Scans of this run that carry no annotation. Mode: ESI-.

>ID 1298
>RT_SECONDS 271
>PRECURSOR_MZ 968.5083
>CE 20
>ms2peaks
204.186: 1
367.732: 2
497.175: 1
498.193: 1
541.191: 1
543.151: 5
551.960: 3
553.190: 8
554.195: 2
555.181: 2
555.207: 2
556.183: 8
557.200: 8
569.187: 2
628.186: 3
629.198: 3
629.233: 4
777.211: 3
817.896: 1
914.686: 3
966.528: 4
968.500: 100
$$$$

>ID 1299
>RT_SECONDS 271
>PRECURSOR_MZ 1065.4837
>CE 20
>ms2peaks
100.936: 12
158.978: 100
159.967: 16
553.182: 6
555.184: 5
634.109: 4
710.150: 9
711.145: 32
712.150: 7
1007.451: 15
1008.471: 8
1065.486: 25
$$$$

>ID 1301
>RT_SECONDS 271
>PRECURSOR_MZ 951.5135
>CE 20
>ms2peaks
540.167: 18
541.168: 8
542.176: 3
550.187: 2
551.194: 2
553.175: 3
554.185: 14
555.190: 39
556.190: 18
557.187: 7
596.194: 2
626.204: 9
627.212: 11
628.202: 5
629.213: 2
905.503: 11
906.516: 8
907.508: 4
951.514: 100
$$$$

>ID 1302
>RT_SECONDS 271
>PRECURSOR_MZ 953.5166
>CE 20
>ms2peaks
540.169: 15
541.169: 15
542.164: 10
543.167: 4
552.190: 3
553.180: 4
554.176: 14
555.189: 36
556.191: 43
557.188: 20
558.199: 3
626.203: 6
627.212: 11
628.213: 10
629.212: 5
630.215: 2
905.494: 6
906.516: 16
907.512: 11
908.520: 3
951.512: 51
953.519: 100
$$$$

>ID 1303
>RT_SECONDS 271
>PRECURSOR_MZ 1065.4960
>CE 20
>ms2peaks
100.933: 18
158.975: 100
159.973: 5
161.040: 8
541.185: 5
555.205: 5
556.185: 5
636.115: 4
661.115: 5
679.109: 5
710.131: 14
711.146: 32
712.121: 7
713.132: 4
976.408: 4
989.449: 8
990.436: 13
1007.450: 10
1008.444: 12
1065.488: 28
$$$$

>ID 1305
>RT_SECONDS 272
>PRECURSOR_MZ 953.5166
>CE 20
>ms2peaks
540.168: 15
541.167: 17
542.167: 8
543.182: 2
553.188: 3
554.182: 11
555.185: 33
556.190: 37
557.189: 18
558.189: 7
571.200: 2
626.128: 5
626.203: 5
627.209: 10
628.214: 7
629.221: 4
905.515: 4
906.507: 17
907.519: 7
908.530: 5
951.513: 50
953.518: 100
$$$$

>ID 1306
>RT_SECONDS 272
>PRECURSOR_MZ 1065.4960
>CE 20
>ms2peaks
100.928: 5
100.937: 11
156.976: 6
158.976: 100
158.995: 15
159.984: 13
634.105: 10
661.115: 13
679.100: 6
681.108: 6
709.152: 6
710.130: 12
711.123: 24
711.184: 30
712.120: 18
712.266: 17
713.132: 11
989.460: 9
990.439: 6
991.466: 6
1008.465: 12
1009.452: 7
$$$$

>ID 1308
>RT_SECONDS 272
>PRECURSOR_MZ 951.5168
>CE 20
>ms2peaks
540.171: 20
541.169: 9
542.170: 3
551.194: 2
553.174: 3
554.174: 15
555.189: 37
556.191: 20
557.193: 6
568.193: 2
594.161: 5
626.205: 11
627.216: 6
628.212: 5
629.211: 2
905.506: 8
906.508: 8
907.522: 3
908.515: 3
951.512: 100
$$$$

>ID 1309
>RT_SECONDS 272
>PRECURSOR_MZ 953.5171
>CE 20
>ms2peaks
540.158: 20
541.163: 15
542.179: 13
542.281: 4
543.173: 4
551.197: 3
554.183: 17
555.186: 46
555.398: 4
556.190: 47
557.195: 18
558.194: 5
626.215: 4
627.200: 15
628.203: 10
629.219: 9
905.500: 6
906.521: 14
907.510: 13
908.511: 10
951.514: 57
953.513: 100
$$$$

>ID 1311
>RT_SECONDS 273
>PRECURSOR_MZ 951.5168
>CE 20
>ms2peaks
482.165: 2
497.188: 2
540.166: 15
540.208: 4
541.169: 6
542.171: 3
553.178: 4
554.182: 11
555.187: 37
556.190: 18
557.197: 3
626.203: 9
627.210: 11
628.208: 8
905.508: 7
906.507: 6
907.503: 6
951.516: 100
$$$$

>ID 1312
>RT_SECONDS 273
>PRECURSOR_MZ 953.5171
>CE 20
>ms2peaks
540.164: 17
541.170: 18
542.170: 5
552.193: 6
554.179: 13
555.186: 39
556.190: 48
557.185: 12
558.190: 6
568.182: 4
569.193: 4
609.715: 4
613.207: 3
627.212: 17
628.212: 16
629.218: 10
905.507: 5
906.514: 21
907.525: 12
908.526: 4
951.514: 45
953.521: 100
$$$$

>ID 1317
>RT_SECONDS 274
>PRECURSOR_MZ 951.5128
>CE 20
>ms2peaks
242.090: 1
496.159: 1
497.191: 2
523.191: 2
540.163: 10
541.168: 8
542.174: 4
550.193: 1
553.177: 2
554.189: 13
555.189: 28
556.193: 22
557.174: 3
557.218: 2
626.188: 17
627.196: 4
628.223: 2
905.499: 10
906.532: 5
907.522: 3
909.540: 2
951.515: 100
$$$$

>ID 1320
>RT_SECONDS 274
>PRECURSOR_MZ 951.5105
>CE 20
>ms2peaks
426.145: 2
499.187: 4
540.175: 14
541.166: 3
550.190: 3
553.198: 3
554.183: 10
555.175: 29
556.164: 9
556.196: 16
557.194: 5
567.203: 2
609.227: 2
626.172: 3
626.202: 2
627.216: 6
628.214: 7
905.502: 8
906.474: 3
906.523: 2
909.547: 2
951.512: 100
$$$$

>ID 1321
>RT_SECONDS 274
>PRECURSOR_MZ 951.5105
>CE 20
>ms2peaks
481.152: 2
496.169: 3
536.215: 2
540.135: 21
540.184: 5
541.170: 11
542.171: 10
554.179: 7
555.196: 39
556.171: 6
556.203: 13
556.680: 2
557.169: 4
557.198: 4
558.184: 2
626.201: 5
627.214: 10
905.504: 11
906.499: 3
907.514: 5
908.553: 5
951.516: 100
$$$$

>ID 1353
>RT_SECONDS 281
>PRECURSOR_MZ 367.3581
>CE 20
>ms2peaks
154.126: 19
164.179: 3
205.954: 4
210.837: 16
224.799: 3
273.082: 3
277.123: 3
367.363: 100
$$$$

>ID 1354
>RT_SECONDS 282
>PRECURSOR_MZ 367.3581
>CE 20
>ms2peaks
100.351: 2
222.946: 7
367.363: 100
$$$$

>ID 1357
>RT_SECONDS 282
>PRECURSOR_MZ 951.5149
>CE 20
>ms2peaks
496.187: 2
540.164: 21
541.178: 14
542.158: 2
542.187: 3
554.189: 10
554.214: 4
555.137: 5
555.192: 36
556.189: 20
557.206: 7
568.198: 2
569.194: 2
626.169: 3
626.196: 6
627.197: 6
628.205: 6
905.503: 5
906.536: 3
907.509: 6
909.538: 3
951.518: 100
$$$$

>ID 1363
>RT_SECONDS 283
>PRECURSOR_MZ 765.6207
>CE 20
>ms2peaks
136.053: 8
149.047: 5
149.063: 16
162.071: 10
189.094: 6
202.104: 11
354.251: 9
424.344: 4
476.395: 10
571.446: 11
572.451: 4
639.519: 45
640.512: 14
678.742: 7
697.551: 4
707.574: 7
734.545: 10
747.595: 6
747.636: 5
747.754: 6
748.593: 11
765.616: 100
$$$$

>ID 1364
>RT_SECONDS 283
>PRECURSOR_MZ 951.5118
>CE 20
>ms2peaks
540.171: 18
541.171: 7
542.166: 3
553.183: 3
554.182: 13
555.194: 45
556.191: 23
557.191: 7
569.205: 3
570.212: 2
626.211: 11
627.206: 10
628.218: 4
905.517: 7
906.508: 7
907.526: 5
935.110: 2
951.515: 100
$$$$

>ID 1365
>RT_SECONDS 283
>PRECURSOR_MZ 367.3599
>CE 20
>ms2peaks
367.361: 100
$$$$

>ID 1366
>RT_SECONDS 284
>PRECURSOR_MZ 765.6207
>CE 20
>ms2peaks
136.061: 3
149.059: 16
150.066: 6
162.076: 5
256.157: 3
270.193: 6
272.184: 8
286.199: 3
503.396: 5
544.422: 3
571.456: 8
572.409: 10
573.463: 3
639.520: 35
639.570: 15
640.520: 7
641.534: 4
708.580: 12
747.587: 5
747.626: 5
748.617: 10
765.626: 100
$$$$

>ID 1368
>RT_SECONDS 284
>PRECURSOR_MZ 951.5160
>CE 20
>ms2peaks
540.165: 18
541.169: 8
542.177: 3
551.192: 3
553.173: 3
554.183: 14
555.190: 45
556.196: 19
557.196: 8
568.187: 2
570.208: 4
626.202: 11
627.211: 9
628.210: 7
829.495: 2
905.507: 7
906.516: 7
907.516: 4
951.515: 100
$$$$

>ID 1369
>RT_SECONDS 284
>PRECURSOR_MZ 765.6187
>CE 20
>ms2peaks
149.062: 13
162.069: 13
188.091: 6
189.090: 5
197.145: 8
272.174: 9
338.219: 9
340.244: 4
435.341: 9
504.397: 8
544.451: 8
571.452: 17
572.450: 10
625.488: 8
639.500: 11
639.531: 19
640.518: 7
747.623: 30
748.618: 8
749.630: 7
750.577: 7
765.612: 100
$$$$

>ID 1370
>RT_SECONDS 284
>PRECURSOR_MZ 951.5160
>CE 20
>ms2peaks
540.167: 20
541.176: 10
542.174: 3
551.199: 2
553.169: 4
554.180: 17
555.190: 51
556.192: 17
557.190: 8
568.199: 2
626.214: 8
627.204: 7
628.220: 6
629.222: 3
905.515: 9
906.510: 7
907.528: 4
951.515: 100
$$$$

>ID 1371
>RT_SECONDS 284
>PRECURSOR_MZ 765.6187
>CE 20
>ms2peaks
136.056: 7
148.046: 10
149.063: 48
162.058: 16
162.070: 12
202.105: 5
271.171: 7
272.178: 4
340.243: 8
435.334: 27
476.375: 5
503.379: 14
527.879: 6
571.446: 33
625.485: 4
639.516: 21
640.522: 13
708.596: 5
747.588: 6
747.623: 6
748.624: 4
765.612: 100
$$$$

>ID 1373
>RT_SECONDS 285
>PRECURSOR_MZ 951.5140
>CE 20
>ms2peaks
482.162: 3
540.166: 19
541.175: 16
542.169: 4
551.208: 3
553.177: 3
554.184: 13
555.190: 46
556.192: 20
557.133: 5
557.196: 13
569.200: 4
626.202: 7
627.208: 8
628.211: 6
905.513: 9
906.506: 5
907.503: 6
951.515: 100
$$$$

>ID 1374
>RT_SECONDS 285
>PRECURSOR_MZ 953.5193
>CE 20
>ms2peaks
540.158: 19
541.170: 18
542.170: 7
543.180: 3
553.168: 3
554.186: 12
555.182: 44
556.193: 39
557.191: 24
558.204: 3
626.200: 12
627.213: 12
628.199: 8
629.213: 5
892.420: 3
905.513: 4
906.514: 11
907.501: 7
908.523: 7
909.532: 3
951.514: 48
953.517: 100
$$$$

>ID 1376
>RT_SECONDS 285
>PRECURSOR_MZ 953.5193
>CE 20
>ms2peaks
540.166: 20
541.165: 26
542.165: 12
552.183: 4
554.167: 7
554.195: 18
555.186: 45
556.190: 39
557.192: 22
558.178: 4
558.208: 4
570.174: 9
626.202: 5
627.213: 10
628.197: 4
628.232: 5
903.481: 8
906.526: 15
907.509: 8
908.519: 4
951.509: 49
953.519: 100
$$$$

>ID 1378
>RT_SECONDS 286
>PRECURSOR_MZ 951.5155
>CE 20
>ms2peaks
540.124: 3
540.170: 23
541.165: 9
542.167: 3
553.177: 4
554.186: 13
555.192: 39
556.191: 19
557.196: 6
568.197: 2
611.206: 3
626.205: 9
627.211: 9
628.209: 4
629.147: 2
629.208: 3
905.512: 9
906.511: 3
907.515: 4
907.699: 3
908.520: 2
951.517: 100
$$$$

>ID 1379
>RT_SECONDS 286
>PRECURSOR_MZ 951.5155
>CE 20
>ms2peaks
523.217: 3
540.171: 20
541.172: 9
542.158: 2
554.176: 7
555.189: 40
556.190: 22
557.179: 4
557.210: 4
569.206: 3
626.208: 11
627.212: 8
628.219: 5
905.503: 9
906.511: 7
907.506: 6
907.675: 2
951.514: 100
$$$$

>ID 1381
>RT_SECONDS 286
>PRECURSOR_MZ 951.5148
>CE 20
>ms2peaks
481.149: 2
540.169: 13
541.169: 11
542.163: 3
552.202: 3
553.178: 3
554.179: 11
555.190: 35
556.195: 17
557.173: 4
557.208: 2
609.197: 2
626.212: 5
627.212: 4
628.218: 4
866.033: 2
905.495: 11
906.482: 2
906.529: 2
907.506: 6
908.491: 3
951.514: 100
$$$$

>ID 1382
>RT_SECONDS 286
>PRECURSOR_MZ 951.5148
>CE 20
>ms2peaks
497.186: 3
540.175: 15
540.258: 2
541.176: 13
542.189: 2
553.190: 3
554.189: 17
555.189: 45
556.197: 17
557.188: 5
613.193: 3
615.745: 3
626.201: 11
627.205: 7
628.222: 3
905.517: 6
906.515: 3
907.543: 3
951.516: 100
$$$$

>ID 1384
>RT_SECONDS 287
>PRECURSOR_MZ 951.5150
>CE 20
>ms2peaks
497.182: 2
540.173: 15
541.173: 6
542.165: 4
550.207: 4
554.177: 11
555.188: 35
556.201: 24
557.191: 2
557.236: 2
558.201: 2
568.211: 2
626.169: 5
626.206: 6
627.221: 5
628.201: 4
629.242: 3
889.828: 3
905.504: 12
906.519: 4
907.515: 9
951.511: 100
$$$$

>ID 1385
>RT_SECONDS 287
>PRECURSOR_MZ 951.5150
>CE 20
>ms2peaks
524.164: 2
540.163: 19
541.167: 6
542.160: 3
551.188: 2
553.174: 2
554.177: 10
555.190: 38
556.193: 27
557.192: 5
569.186: 2
626.205: 10
627.210: 7
628.220: 5
905.499: 5
906.510: 10
907.514: 5
951.507: 100
$$$$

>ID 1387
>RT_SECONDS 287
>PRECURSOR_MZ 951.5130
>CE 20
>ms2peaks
540.168: 16
541.160: 10
543.173: 2
550.172: 2
551.187: 3
553.180: 4
554.188: 9
554.226: 2
555.193: 44
556.201: 27
557.190: 10
568.192: 5
626.179: 6
626.223: 3
627.191: 4
627.225: 6
628.215: 5
905.486: 13
906.504: 8
907.463: 2
907.533: 5
951.524: 100
$$$$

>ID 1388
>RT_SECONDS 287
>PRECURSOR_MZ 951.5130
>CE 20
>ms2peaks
495.174: 2
499.165: 3
525.177: 4
540.163: 16
541.173: 9
542.146: 8
542.181: 4
553.173: 4
554.163: 4
554.187: 7
555.183: 34
556.184: 16
557.189: 6
569.212: 2
626.184: 5
627.217: 7
628.205: 5
890.519: 2
905.514: 10
906.511: 6
907.507: 2
951.514: 100
$$$$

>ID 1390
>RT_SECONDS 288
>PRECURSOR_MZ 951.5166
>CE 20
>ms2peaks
495.169: 4
536.185: 6
540.161: 22
541.168: 8
542.166: 12
553.148: 4
553.198: 6
554.172: 5
555.189: 38
556.189: 20
557.157: 9
557.206: 12
596.189: 5
627.211: 6
627.377: 9
629.246: 4
905.500: 13
906.490: 8
906.534: 4
907.509: 6
907.611: 5
951.517: 100
$$$$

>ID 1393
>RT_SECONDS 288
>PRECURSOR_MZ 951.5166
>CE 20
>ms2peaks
283.264: 4
497.194: 6
538.611: 7
540.162: 21
541.151: 3
541.180: 4
554.187: 8
555.181: 39
556.184: 33
557.207: 8
560.256: 9
568.209: 5
569.219: 4
613.240: 3
626.204: 10
627.212: 8
807.507: 4
905.509: 4
906.478: 5
906.565: 3
907.488: 3
951.510: 100
$$$$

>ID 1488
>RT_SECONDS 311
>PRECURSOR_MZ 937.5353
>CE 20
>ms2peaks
526.166: 4
526.195: 10
527.198: 5
528.185: 2
540.206: 9
541.206: 31
542.215: 16
543.211: 3
595.214: 2
596.165: 1
612.224: 4
613.237: 5
614.239: 2
615.248: 1
721.212: 2
891.540: 7
892.538: 5
893.548: 5
894.555: 2
937.538: 100
$$$$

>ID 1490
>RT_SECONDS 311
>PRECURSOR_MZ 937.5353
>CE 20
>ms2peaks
418.678: 1
495.190: 2
509.187: 1
526.184: 12
527.190: 6
528.190: 3
537.218: 2
539.198: 2
540.202: 5
541.210: 28
542.153: 2
542.214: 14
543.214: 7
555.212: 2
595.222: 1
612.229: 6
613.230: 4
614.234: 2
891.528: 7
892.534: 7
893.545: 2
937.539: 100
$$$$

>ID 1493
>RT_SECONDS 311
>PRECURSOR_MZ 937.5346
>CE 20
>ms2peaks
526.188: 15
527.190: 6
528.193: 3
537.220: 1
539.197: 2
540.201: 7
541.210: 33
542.214: 18
542.243: 5
543.209: 6
582.209: 1
612.228: 4
613.231: 5
614.231: 4
891.535: 8
892.534: 5
893.535: 3
937.537: 100
$$$$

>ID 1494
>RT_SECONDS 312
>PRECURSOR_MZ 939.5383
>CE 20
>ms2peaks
526.188: 11
527.190: 8
528.189: 5
540.204: 6
541.209: 25
542.215: 22
543.216: 15
544.212: 3
612.224: 3
613.230: 5
614.232: 6
615.238: 3
891.534: 3
892.532: 7
893.529: 6
894.546: 3
937.536: 57
939.538: 100
$$$$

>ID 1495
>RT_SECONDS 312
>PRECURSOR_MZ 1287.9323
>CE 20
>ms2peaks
395.390: 19
395.433: 1
396.390: 2
397.433: 2
531.853: 1
541.215: 4
542.202: 1
542.231: 1
543.200: 1
595.223: 2
612.232: 2
891.535: 4
892.552: 1
1287.931: 100
$$$$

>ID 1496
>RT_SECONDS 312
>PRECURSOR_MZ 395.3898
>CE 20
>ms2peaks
136.867: 1
395.387: 100
$$$$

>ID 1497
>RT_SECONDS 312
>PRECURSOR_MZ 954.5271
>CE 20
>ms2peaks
159.864: 2
469.163: 4
484.210: 10
527.199: 4
528.195: 11
528.582: 5
529.223: 2
537.217: 6
540.212: 3
541.212: 2
542.203: 11
543.213: 5
545.206: 7
556.182: 2
558.210: 2
612.224: 3
614.234: 5
617.217: 2
896.500: 3
907.526: 3
952.567: 26
954.541: 100
$$$$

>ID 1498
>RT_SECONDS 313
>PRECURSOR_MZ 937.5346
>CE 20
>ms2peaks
483.203: 1
526.188: 12
527.189: 6
528.188: 2
537.220: 1
539.201: 2
540.201: 6
541.210: 29
542.215: 14
543.215: 4
612.225: 5
613.228: 4
614.231: 3
891.532: 8
892.536: 5
893.533: 3
937.535: 100
$$$$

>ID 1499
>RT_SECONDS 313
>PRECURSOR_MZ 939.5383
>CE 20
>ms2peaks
526.190: 11
527.191: 12
528.192: 6
540.195: 8
541.210: 27
542.213: 28
543.213: 17
544.212: 4
612.224: 4
613.230: 7
614.230: 7
891.533: 4
892.535: 10
893.540: 8
894.550: 3
937.536: 60
939.539: 100
$$$$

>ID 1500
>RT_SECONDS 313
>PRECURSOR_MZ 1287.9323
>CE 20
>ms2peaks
159.827: 1
395.391: 19
395.424: 2
396.402: 5
510.244: 1
540.188: 1
541.212: 11
542.219: 3
543.187: 1
686.724: 4
877.509: 1
891.521: 4
1287.929: 100
$$$$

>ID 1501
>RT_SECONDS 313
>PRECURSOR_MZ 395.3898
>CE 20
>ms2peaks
395.395: 100
395.432: 12
395.534: 2
$$$$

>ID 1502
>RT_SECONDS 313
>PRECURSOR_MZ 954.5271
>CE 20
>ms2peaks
427.201: 6
467.201: 3
523.157: 2
526.174: 3
527.183: 4
528.179: 9
537.239: 3
538.203: 4
540.210: 6
541.207: 12
542.199: 7
543.207: 18
554.150: 2
558.201: 3
614.228: 3
614.267: 5
615.213: 3
784.013: 3
893.523: 4
930.209: 5
952.556: 32
954.538: 100
$$$$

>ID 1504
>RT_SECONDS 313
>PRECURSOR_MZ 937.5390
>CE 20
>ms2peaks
526.188: 13
527.189: 6
528.189: 2
537.217: 1
539.199: 1
540.205: 6
541.211: 29
542.214: 15
543.215: 5
612.230: 6
613.229: 6
614.232: 3
615.238: 1
891.530: 8
892.536: 7
893.535: 4
937.536: 100
$$$$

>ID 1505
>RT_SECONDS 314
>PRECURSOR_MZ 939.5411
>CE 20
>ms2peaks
526.189: 12
527.193: 11
528.192: 9
529.180: 2
537.211: 2
539.207: 3
540.204: 7
541.211: 26
542.215: 29
543.216: 15
544.215: 4
612.227: 4
613.233: 7
614.232: 6
615.236: 3
891.534: 4
892.532: 11
893.532: 8
894.541: 3
937.538: 43
939.539: 100
$$$$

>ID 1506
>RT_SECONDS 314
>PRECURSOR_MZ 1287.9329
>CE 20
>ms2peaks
395.391: 21
396.397: 3
483.206: 1
519.137: 2
541.210: 8
542.214: 4
891.526: 7
892.509: 1
892.552: 1
893.569: 2
1265.134: 1
1266.546: 5
1287.928: 100
$$$$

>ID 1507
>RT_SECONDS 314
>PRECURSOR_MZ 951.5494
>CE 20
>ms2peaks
468.183: 2
483.182: 3
483.210: 4
484.240: 2
526.194: 17
527.193: 3
528.198: 1
539.193: 2
540.205: 9
541.215: 32
542.216: 10
542.304: 9
555.183: 3
581.221: 1
582.199: 2
612.221: 5
613.241: 4
891.516: 7
893.509: 6
951.555: 100
$$$$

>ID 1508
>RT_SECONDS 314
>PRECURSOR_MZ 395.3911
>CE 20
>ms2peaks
377.385: 4
395.392: 100
$$$$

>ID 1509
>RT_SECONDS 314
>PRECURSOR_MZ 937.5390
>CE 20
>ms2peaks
483.207: 1
526.190: 11
527.193: 6
528.190: 2
537.214: 2
539.200: 2
540.204: 7
541.212: 29
542.215: 14
543.215: 5
612.226: 5
613.232: 5
614.237: 3
891.529: 8
892.535: 6
893.536: 3
937.537: 100
$$$$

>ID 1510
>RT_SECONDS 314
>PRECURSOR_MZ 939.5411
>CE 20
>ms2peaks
526.188: 12
527.189: 12
528.190: 8
529.191: 2
537.217: 2
540.209: 7
541.211: 27
542.215: 29
543.214: 19
544.217: 4
612.227: 4
613.229: 8
614.232: 7
615.237: 3
891.536: 3
892.531: 11
893.531: 8
894.538: 4
937.540: 47
939.539: 100
$$$$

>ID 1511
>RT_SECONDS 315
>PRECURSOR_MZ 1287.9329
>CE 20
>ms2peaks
395.389: 30
396.406: 2
469.200: 1
541.219: 6
542.214: 4
613.227: 2
891.521: 3
1075.652: 6
1263.190: 2
1287.929: 100
$$$$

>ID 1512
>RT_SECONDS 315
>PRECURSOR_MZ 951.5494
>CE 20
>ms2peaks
467.187: 1
481.178: 3
483.202: 3
526.200: 12
527.206: 4
528.180: 2
539.190: 3
540.204: 14
541.215: 31
542.213: 19
543.217: 5
556.199: 2
580.229: 2
611.193: 2
612.227: 8
613.232: 10
614.230: 4
891.533: 6
892.527: 6
892.585: 2
893.539: 4
951.548: 100
$$$$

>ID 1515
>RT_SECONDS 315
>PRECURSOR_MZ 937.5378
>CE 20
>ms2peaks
483.201: 1
526.189: 14
527.192: 6
528.189: 3
537.216: 1
539.200: 2
540.203: 8
541.211: 31
542.214: 15
543.214: 6
612.223: 7
613.235: 5
614.229: 3
891.534: 10
892.532: 7
893.536: 3
937.536: 100
$$$$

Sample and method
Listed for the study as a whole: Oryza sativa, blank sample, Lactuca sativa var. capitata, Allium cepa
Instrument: Waters Xevo G2 Q-Tof
This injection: organism: Laurus nobilis; tissue: leaf
Title: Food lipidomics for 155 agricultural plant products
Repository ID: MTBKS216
